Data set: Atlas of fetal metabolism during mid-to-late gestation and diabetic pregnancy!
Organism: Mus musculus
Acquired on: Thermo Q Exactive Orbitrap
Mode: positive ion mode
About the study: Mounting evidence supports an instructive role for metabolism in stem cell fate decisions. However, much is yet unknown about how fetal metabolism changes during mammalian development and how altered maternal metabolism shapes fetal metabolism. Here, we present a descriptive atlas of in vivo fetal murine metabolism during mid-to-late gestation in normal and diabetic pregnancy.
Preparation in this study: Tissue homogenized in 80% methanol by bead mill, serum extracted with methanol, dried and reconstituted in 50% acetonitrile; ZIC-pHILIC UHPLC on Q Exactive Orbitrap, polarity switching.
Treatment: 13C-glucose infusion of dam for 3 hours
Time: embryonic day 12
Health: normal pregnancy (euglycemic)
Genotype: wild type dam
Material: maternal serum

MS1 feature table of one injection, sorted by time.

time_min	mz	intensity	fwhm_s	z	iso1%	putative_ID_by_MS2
1.37	532.3539	2.0e6	15	1	32
1.37	590.3590	1.3e6	9	-	-
1.41	504.3226	1.4e8	17	1	32
1.41	487.2954	3.7e6	17	1	32
1.41	904.5889	1.7e6	17	1	52
1.41	672.3408	1.3e6	17	1	40
1.41	973.5840	1.1e6	12	1	60
1.41	362.9858	1.0e6	11	-	-
1.41	363.2368	1.0e6	14	-	-
1.41	990.6119	8.2e5	14	-	-
1.41	384.5809	5.8e5	20	-	-
1.41	427.2635	5.1e5	14	3	63
1.41	328.1992	3.2e5	12	-	-
1.47	654.3302	7.8e7	14	1	38
1.47	637.3022	5.3e6	11	1	34
1.47	72.7028	4.5e6	11	-	-
1.47	441.7869	2.4e6	17	2	39
1.47	389.2527	2.3e6	14	3	60
1.47	294.8603	2.1e6	11	3	52
1.47	256.8498	1.9e6	17	3	65
1.47	292.1913	1.3e6	12	-	-
1.47	290.1884	1.0e6	14	-	-
1.47	483.6457	9.1e5	19	3	47
1.47	638.3353	8.4e5	17	-	-
1.47	334.4779	8.2e5	22	-	-
1.47	540.4249	8.1e5	17	-	-
1.47	89.6178	7.8e5	11	-	-
1.47	434.7791	7.0e5	20	2	59
1.47	445.6351	6.4e5	22	-	-
1.47	350.2058	6.2e5	31	2	41
1.47	263.9346	6.2e5	19	-	-
1.47	785.5865	6.1e5	11	-	-
1.47	504.4444	6.0e5	14	-	-
1.47	906.5653	5.9e5	19	-	-
1.47	623.4976	5.4e5	17	-	-
1.47	878.5357	4.9e5	17	-	-
1.47	429.3715	4.8e5	11	-	-
1.47	950.5201	3.9e5	17	-	-
1.51	806.5678	1.5e7	22	1	52	PC 38:6, C46H80NO8P [M+H]+
1.51	758.5672	1.1e7	22	1	51	PC 34:2, C42H80NO8P [M+H]+
1.51	918.5745	1.1e7	14	1	54
1.51	782.5680	8.4e6	22	1	51
1.51	768.5666	8.3e6	17	1	52
1.51	810.5988	6.5e6	22	1	50	PC 38:4, C46H84NO8P [M+H]+
1.51	834.5991	5.8e6	22	1	53
1.51	786.5989	4.0e6	22	1	45
1.51	135.0801	3.9e6	8	1	16
1.51	384.7710	3.6e6	14	2	37
1.51	854.5359	3.4e6	19	1	45
1.51	109.1013	2.8e6	11	-	-
1.51	300.1979	2.8e6	17	2	34
1.51	882.5676	2.4e6	19	1	57
1.51	282.2230	2.1e6	20	1	20
1.51	280.2072	1.8e6	35	-	-
1.51	351.2422	1.7e6	14	3	71
1.51	858.5830	1.5e6	19	1	54
1.51	816.5508	1.3e6	17	1	51
1.51	830.5513	1.2e6	14	1	44
1.51	902.5369	9.2e5	22	1	46
1.51	310.3094	9.1e5	28	1	29
1.51	526.3599	9.1e5	17	2	67
1.51	583.3756	9.0e5	28	2	73
1.51	756.5517	8.6e5	22	1	58
1.51	966.5603	8.2e5	17	1	53
1.51	930.5676	7.3e5	19	-	-
1.51	419.3146	6.9e5	17	-	-
1.51	282.3416	6.5e5	25	-	-
1.51	780.5517	6.4e5	22	1	45
1.51	435.3935	5.7e5	25	-	-
1.51	405.5232	5.7e5	11	-	-
1.51	84.2846	5.5e5	19	-	-
1.51	391.2832	5.4e5	22	-	-
1.51	832.5825	5.4e5	33	1	65
1.51	102.0631	5.0e5	14	-	-
1.51	447.3460	4.4e5	11	-	-
1.51	86.9513	4.3e5	14	-	-
1.51	85.3957	4.1e5	11	-	-
1.51	89.7294	4.0e5	14	-	-
1.51	568.4562	3.9e5	14	-	-
1.51	434.0311	3.5e5	17	-	-
1.51	491.7945	3.3e5	17	-	-
1.51	92.7324	3.1e5	11	-	-
1.51	84.3961	3.0e5	14	-	-
1.51	90.0658	3.0e5	14	-	-
1.56	766.5512	5.5e6	22	1	48
1.56	916.5591	5.1e6	19	1	48
1.56	466.1742	3.3e6	16	1	25
1.56	107.0857	2.4e6	25	-	-
1.56	280.3843	1.8e6	22	-	-
1.56	276.1436	1.8e6	22	-	-
1.56	468.1901	1.4e6	16	-	-
1.56	293.1901	1.1e6	25	2	42
1.56	591.5807	9.0e5	19	-	-
1.56	625.5138	7.9e5	28	1	42
1.56	563.5036	7.8e5	14	-	-
1.56	658.5070	6.9e5	11	-	-
1.56	362.7581	6.3e5	14	-	-
1.56	438.3776	5.9e5	19	-	-
1.56	72.0437	5.3e5	11	-	-
1.56	394.3518	5.1e5	16	-	-
